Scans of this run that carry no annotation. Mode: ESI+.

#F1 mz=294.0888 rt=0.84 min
160.135,999 159.929,200 252.728,197 186.935,194 249.046,187 100.062,184 132.998,154 161.137,154 125.098,137 276.222,137 288.020,137 274.234,124 143.021,120 213.901,120 140.104,117 221.032,117 136.075,114 239.045,107 139.871,63 139.942,53 236.847,47.

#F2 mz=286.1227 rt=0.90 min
270.163,999 185.949,912 157.905,894 154.107,877 193.999,842 267.156,842 176.945,788 168.146,718 266.265,701 253.200,649 184.932,614 245.012,614 250.928,596 211.113,579 244.990,543 163.152,491 263.890,456 284.153,421 266.074,368 241.959,281 264.204,263 264.249,210 266.138,158.

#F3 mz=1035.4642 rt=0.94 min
943.976,999 526.539,302 703.809,295 546.107,281 399.709,267 527.007,267 287.187,253 803.939,253 784.088,246 648.380,232 119.022,211 462.786,211 288.041,204 962.090,204 921.992,197 571.913,183 667.836,176 922.705,169 944.987,169 113.120,162 701.804,155 941.785,148 659.909,127 981.608,98 944.089,70.

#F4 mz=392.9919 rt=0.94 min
149.026,999 167.033,391 312.194,376 370.234,290 319.913,268 350.970,246 133.104,239 228.199,239 311.168,232 151.030,224 175.901,159 179.975,145 266.307,109.

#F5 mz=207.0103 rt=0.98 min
131.011,999 176.934,978 163.086,914 128.954,765 143.071,680 189.091,489.

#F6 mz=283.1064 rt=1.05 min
97.103,999 185.157,860 253.136,845 195.192,784 140.005,768 265.254,738 133.090,676 227.058,676 145.128,661 266.983,661 266.264,599 163.982,569 233.956,553 265.136,522 242.036,492 267.139,461 273.816,169 221.272,92.

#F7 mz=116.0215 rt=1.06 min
114.063,999 114.093,564 99.087,59.

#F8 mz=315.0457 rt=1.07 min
166.022,999 313.210,960 221.036,883 302.318,883 279.193,730 299.102,653 225.215,557 107.075,538.

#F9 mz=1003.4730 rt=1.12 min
943.982,999 944.997,410 543.783,354 751.456,331 944.084,275 658.503,264 268.980,241 368.730,213 764.243,202 444.006,168 381.305,146 870.697,107 844.489,84 953.104,79 825.656,73 944.277,62 776.023,51.

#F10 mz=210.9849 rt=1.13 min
209.081,999 169.136,782 195.125,673 193.007,586 193.165,489 163.977,423 192.958,369 209.189,326 121.964,109.

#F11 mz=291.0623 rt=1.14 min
160.134,999 273.220,894 274.221,771 177.971,491 146.125,464 243.985,430 289.130,421 208.166,377 142.126,359 194.159,342 162.193,333 101.058,324.

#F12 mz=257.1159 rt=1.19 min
219.225,999 193.915,966 195.919,933 239.148,917 200.052,753 131.986,720 196.964,655 187.921,590 139.899,573 240.151,524 239.205,491 237.218,475.

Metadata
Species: Homo sapiens
Instrument: maXis
Sample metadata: clinical group: healthy; extract: ethanol-water (1:1); method: electrospray ionization (positive), C18 reverse phase, maXis Impact; material: skin swab
Study: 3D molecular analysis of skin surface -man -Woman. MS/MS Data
